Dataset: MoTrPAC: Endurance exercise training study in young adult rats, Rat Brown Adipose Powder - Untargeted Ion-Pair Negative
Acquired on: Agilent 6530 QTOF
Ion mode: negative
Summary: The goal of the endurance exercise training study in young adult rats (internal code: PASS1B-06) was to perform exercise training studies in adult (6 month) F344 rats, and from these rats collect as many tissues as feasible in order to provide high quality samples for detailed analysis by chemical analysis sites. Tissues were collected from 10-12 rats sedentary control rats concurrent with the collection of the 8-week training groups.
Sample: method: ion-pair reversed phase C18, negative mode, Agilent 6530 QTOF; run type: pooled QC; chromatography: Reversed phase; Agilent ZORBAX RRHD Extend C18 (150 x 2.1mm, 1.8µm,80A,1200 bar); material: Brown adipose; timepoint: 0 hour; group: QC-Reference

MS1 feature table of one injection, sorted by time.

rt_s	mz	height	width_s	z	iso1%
860	916.983	2.0e3	37	-	-
860	869.018	1.9e3	9	-	-
861	1124.003	4.0e3	34	-	-
861	1040.002	3.9e3	34	-	-
861	1052.001	3.9e3	38	-	-
861	1110.998	3.8e3	34	-	-
861	1088.002	3.5e3	33	-	-
861	1166.011	3.5e3	34	-	-
861	1080.004	3.4e3	39	-	-
861	1172.011	3.4e3	30	-	-
861	1048.002	3.4e3	42	-	-
861	1152.010	3.4e3	39	-	-
861	1118.008	3.3e3	41	-	-
861	1014.006	3.0e3	35	-	-
861	1001.997	3.0e3	36	-	-
861	975.996	2.9e3	40	-	-
861	1020.993	2.7e3	34	-	-
861	901.995	2.7e3	35	1	66
861	1008.991	2.5e3	33	-	-
861	390.297	2.1e3	44	-	-
861	920.987	2.0e3	26	-	-
862	1154.015	4.1e3	30	-	-
862	1090.003	4.0e3	27	-	-
862	1054.006	3.9e3	37	-	-
862	1044.002	3.6e3	37	-	-
862	1198.012	3.5e3	42	-	-
862	744.923	3.4e3	5	-	-
862	1056.005	3.4e3	43	-	-
862	951.998	3.4e3	43	-	-
862	1009.998	3.3e3	19	-	-
862	939.996	2.6e3	34	-	-
862	1013.995	2.6e3	28	-	-
862	935.995	2.6e3	38	-	-
862	925.989	2.3e3	19	-	-
862	875.995	2.2e3	25	-	-
862	512.286	2.0e3	32	-	-
862	834.004	2.0e3	13	-	-
862	908.997	1.9e3	26	-	-
863	520.060	4.6e3	4	-	-
863	774.982	4.0e3	7	-	-
863	690.007	3.9e3	4	-	-
863	605.033	3.9e3	5	-	-
863	1120.007	3.7e3	43	-	-
863	1158.009	3.7e3	38	-	-
863	1061.995	3.6e3	18	-	-
863	1104.007	3.5e3	45	-	-
863	1100.007	3.4e3	38	-	-
863	307.146	3.4e3	5	-	-
863	1186.012	3.3e3	38	-	-
863	977.987	3.3e3	14	-	-
863	955.994	3.3e3	35	-	-
863	1184.011	3.3e3	50	-	-
863	435.085	3.3e3	4	-	-
863	1029.999	3.2e3	37	-	-
863	1026.001	3.2e3	42	-	-
863	1058.003	3.2e3	42	-	-
863	973.997	2.7e3	36	-	-
863	945.998	2.7e3	29	-	-
863	958.002	2.6e3	23	-	-
863	911.990	2.6e3	36	-	-
863	943.997	2.5e3	35	-	-
863	131.939	2.0e3	52	-	-
863	990.997	2.0e3	9	-	-
863	887.998	1.9e3	23	-	-
864	1006.000	3.6e3	41	-	-
864	1019.994	3.3e3	8	-	-
864	1156.008	3.3e3	38	-	-
864	1064.001	3.2e3	41	-	-
864	397.123	2.7e3	4	-	-
864	1062.979	2.5e3	4	-	-
864	978.978	2.5e3	11	-	-
864	395.131	2.4e3	27	-	-
864	897.994	2.0e3	42	-	-
864	585.269	2.0e3	4	-	-
864	1103.186	1.9e3	12	-	-
865	309.141	7.8e3	14	-	-
865	440.143	4.3e3	5	-	-
865	1142.010	3.4e3	40	-	-
865	1110.010	3.4e3	20	-	-
865	1012.001	3.2e3	37	-	-
865	987.999	2.9e3	28	-	-
865	937.993	2.7e3	35	-	-
865	586.307	2.5e3	27	-	-
865	960.000	2.3e3	41	-	-
865	429.282	2.2e3	4	-	-
865	360.135	2.2e3	7	-	-
865	1041.003	2.1e3	5	-	-
865	913.990	2.1e3	22	-	-
865	62.985	2.0e3	11	-	-
866	1146.887	6.0e3	11	-	-
866	544.259	4.3e3	29	-	-
866	1144.010	4.1e3	32	-	-
866	1134.008	3.5e3	36	-	-
866	1098.005	3.5e3	41	1	69
866	1174.008	3.2e3	32	1	71
866	931.993	2.5e3	41	-	-
866	899.988	1.9e3	39	-	-
866	1005.000	1.9e3	13	-	-
866	909.993	1.9e3	20	-	-
867	1042.143	6.5e3	8	1	48
867	1028.002	3.4e3	30	-	-
867	1034.002	3.3e3	40	-	-
867	1126.006	3.3e3	36	-	-
867	1008.002	3.3e3	30	-	-
867	648.311	2.9e3	4	-	-
867	1022.375	2.8e3	5	1	59
867	573.290	2.7e3	33	-	-
867	967.996	2.6e3	40	-	-
867	929.992	2.4e3	33	-	-
867	724.437	2.0e3	5	-	-
868	379.142	6.2e3	9	1	28
868	1127.117	5.5e3	7	1	45
868	1162.010	3.5e3	28	-	-
868	1066.002	3.4e3	37	-	-
868	1068.006	3.4e3	35	-	-
868	984.977	3.3e3	44	-	-
868	1082.005	3.3e3	40	-	-
868	796.493	3.2e3	6	1	75
868	1132.002	2.9e3	19	-	-
868	365.220	2.8e3	4	-	-
868	1038.982	2.4e3	12	-	-
868	923.991	2.4e3	17	-	-
868	937.402	2.1e3	5	-	-
868	1192.324	2.1e3	5	-	-
868	556.269	2.0e3	6	-	-
868	310.144	2.0e3	11	-	-
868	889.997	1.9e3	30	-	-
869	389.294	7.0e3	45	-	-
869	1061.915	6.7e3	12	-	-
869	1106.005	3.7e3	37	-	-
869	1102.007	3.5e3	39	-	-
869	1176.013	3.4e3	32	-	-
869	1147.890	1.8e3	11	-	-
870	472.322	4.7e3	5	1	38
870	794.924	4.6e3	5	-	-
870	995.997	3.7e3	26	-	-
870	1178.012	3.5e3	41	-	-
870	1122.005	3.0e3	39	-	-
870	399.306	2.7e3	47	-	-
870	886.212	2.4e3	10	-	-
870	631.292	2.3e3	18	-	-
870	716.267	2.0e3	17	-	-
870	161.907	1.8e3	48	-	-
870	881.998	1.8e3	21	-	-
871	801.240	2.2e3	19	-	-
871	1141.137	2.1e3	7	-	-
871	971.189	1.8e3	14	-	-
872	388.232	7.7e3	5	1	20
872	291.187	4.0e3	6	-	-
873	1166.657	5.3e3	7	-	-
873	981.991	3.5e3	49	-	-
873	917.988	1.9e3	17	1	85
874	283.230	5.4e3	6	-	-
874	494.313	3.8e3	32	1	49
874	611.357	2.6e3	14	-	-
874	490.353	2.4e3	21	-	-
875	1160.912	4.9e3	14	-	-
876	809.574	6.2e3	25	-	-
876	992.974	2.5e3	17	-	-
876	497.295	2.3e3	18	-	-
876	1076.976	1.9e3	9	-	-
877	1161.996	2.6e3	16	-	-
877	324.163	2.2e3	8	-	-
877	632.265	2.1e3	8	-	-
877	573.353	1.8e3	5	-	-
878	1064.430	6.0e3	9	1	65
878	752.473	6.0e3	7	1	61
878	754.498	5.7e3	6	1	51
878	980.459	4.0e3	7	1	52
878	844.923	3.4e3	5	-	-
878	1071.184	3.4e3	11	-	-
878	527.309	3.2e3	5	-	-
878	1172.001	2.9e3	14	-	-
878	565.316	2.8e3	11	-	-
878	227.194	2.7e3	4	-	-
878	1156.158	2.7e3	10	1	60
878	1061.990	2.4e3	15	-	-
878	731.598	2.2e3	5	-	-
878	321.163	2.0e3	6	-	-
878	776.481	1.9e3	4	-	-
879	398.135	7.4e3	10	-	-
879	374.153	5.0e3	10	-	-
879	1149.405	3.9e3	7	1	75
879	143.986	3.4e3	48	-	-
879	810.570	3.3e3	18	1	45
879	609.310	3.2e3	8	-	-
879	141.011	3.2e3	52	-	-
879	570.313	3.0e3	22	-	-
879	411.082	2.9e3	9	-	-
879	475.163	2.9e3	9	-	-
879	554.437	2.6e3	4	-	-
879	493.320	2.0e3	29	-	-
880	489.350	4.9e3	24	-	-
880	478.136	2.9e3	11	-	-
880	495.284	1.9e3	11	-	-
881	979.458	6.1e3	8	-	-
881	1155.157	5.8e3	13	-	-
881	755.367	3.2e3	4	-	-
881	607.362	3.1e3	10	-	-
881	275.161	3.0e3	5	-	-
